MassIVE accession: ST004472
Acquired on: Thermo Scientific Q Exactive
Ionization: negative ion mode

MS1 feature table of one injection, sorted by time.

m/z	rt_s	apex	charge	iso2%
787.987	849	3.1e5	-	-
778.991	849	3.1e5	-	-
717.964	849	3.1e5	-	-
942.939	849	2.9e5	-	-
844.963	849	2.8e5	-	-
514.048	849	2.4e5	-	-
665.484	849	2.3e5	2	-
508.025	849	2.3e5	-	-
697.996	850	7.7e5	-	-
614.986	850	5.4e5	-	-
533.991	850	5.4e5	-	-
776.008	850	4.1e5	-	-
297.106	850	3.9e5	-	-
709.978	850	3.9e5	-	-
78.959	850	3.8e5	-	-
668.976	850	3.5e5	-	-
319.088	850	3.4e5	-	-
627.975	850	3.2e5	-	-
295.004	850	3.1e5	-	-
896.019	850	3.0e5	-	-
910.989	850	3.0e5	-	-
741.005	850	2.4e5	-	-
676.962	850	2.3e5	-	-
750.978	850	2.2e5	-	-
209.999	850	2.1e5	-	-
858.010	850	2.1e5	-	-
592.027	850	1.7e5	-	-
267.090	850	1.3e5	-	-
633.994	850	1.2e5	-	-
779.999	852	5.4e5	-	-
694.006	852	4.1e5	-	-
401.091	852	2.5e5	-	-
364.978	852	2.4e5	-	-
739.500	852	2.4e5	-	-
869.989	852	2.4e5	-	-
832.982	852	2.3e5	-	-
307.997	852	2.0e5	-	-
300.001	853	7.0e5	-	-
732.014	853	5.7e5	-	-
413.170	853	5.1e5	-	-
